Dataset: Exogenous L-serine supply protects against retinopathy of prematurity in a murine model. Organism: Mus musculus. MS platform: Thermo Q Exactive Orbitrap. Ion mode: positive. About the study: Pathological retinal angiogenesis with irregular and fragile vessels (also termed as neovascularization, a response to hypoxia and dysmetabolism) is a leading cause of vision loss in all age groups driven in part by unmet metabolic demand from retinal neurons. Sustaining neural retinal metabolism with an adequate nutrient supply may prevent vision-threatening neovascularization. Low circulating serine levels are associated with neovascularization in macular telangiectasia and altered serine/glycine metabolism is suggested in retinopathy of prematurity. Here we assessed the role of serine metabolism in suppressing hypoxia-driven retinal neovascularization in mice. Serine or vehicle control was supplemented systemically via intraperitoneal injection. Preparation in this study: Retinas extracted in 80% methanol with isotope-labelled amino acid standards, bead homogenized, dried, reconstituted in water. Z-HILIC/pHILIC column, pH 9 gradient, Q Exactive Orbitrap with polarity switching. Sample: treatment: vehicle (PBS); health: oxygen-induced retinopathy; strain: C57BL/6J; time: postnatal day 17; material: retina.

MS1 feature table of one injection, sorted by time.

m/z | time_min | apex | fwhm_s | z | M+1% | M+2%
544.3382 | 3.25 | 2.4e5 | 14 | 1 | 34 | -
454.2915 | 3.25 | 2.0e5 | 13 | 1 | 23 | -
394.2941 | 3.25 | 1.8e5 | 10 | - | - | -
329.1517 | 3.25 | 1.8e5 | 6 | - | - | -
520.3386 | 3.25 | 1.5e5 | 14 | 1 | 37 | -
152.0160 | 3.25 | 1.5e5 | 7 | - | - | -
502.2914 | 3.25 | 1.4e5 | 14 | 1 | 28 | -
321.1954 | 3.25 | 1.2e5 | 6 | - | - | -
295.2104 | 3.25 | 1.1e5 | 7 | - | - | -
387.0277 | 3.25 | 1.1e5 | 6 | - | - | -
172.1327 | 3.25 | 8.2e4 | 13 | - | - | -
444.3670 | 3.25 | 6.2e4 | 11 | - | - | -
464.3122 | 3.25 | 4.8e4 | 11 | - | - | -
313.2727 | 3.25 | 4.1e4 | 11 | - | - | -
155.1062 | 3.25 | 3.9e4 | 16 | - | - | -
146.0597 | 3.25 | 3.7e4 | 6 | - | - | -
183.1010 | 3.28 | 2.5e5 | 7 | - | - | -
207.1233 | 3.28 | 1.1e5 | 197 | - | - | -
293.1341 | 3.28 | 9.6e4 | 6 | - | - | -
218.1381 | 3.28 | 4.7e4 | 7 | - | - | -
165.1130 | 3.28 | 4.4e4 | 15 | - | - | -
268.0725 | 3.28 | 4.1e4 | 6 | - | - | -
392.2782 | 3.28 | 3.9e4 | 7 | - | - | -
137.0958 | 3.28 | 3.4e4 | 20 | - | - | -
153.0906 | 3.30 | 4.8e4 | 16 | - | - | -
165.0905 | 3.30 | 4.7e4 | 6 | - | - | -
347.2416 | 3.30 | 2.9e4 | 8 | - | - | -
221.0497 | 3.32 | 2.3e5 | 8 | 1 | 21 | -
209.0722 | 3.32 | 8.6e4 | 11 | - | - | -
442.3514 | 3.32 | 7.5e4 | 11 | - | - | -
195.1373 | 3.32 | 5.5e4 | 13 | - | - | -
358.2941 | 3.32 | 3.7e4 | 6 | - | - | -
440.3356 | 3.32 | 3.3e4 | 7 | - | - | -
163.0861 | 3.32 | 3.0e4 | 7 | - | - | -
468.3074 | 3.34 | 2.6e5 | 7 | - | - | -
413.1300 | 3.34 | 2.4e5 | 5 | - | - | -
73.0653 | 3.34 | 2.3e5 | 7 | - | - | -
205.0408 | 3.34 | 1.9e5 | 21 | - | - | -
222.1069 | 3.34 | 1.8e5 | 10 | - | - | -
414.3201 | 3.34 | 1.7e5 | 7 | - | - | -
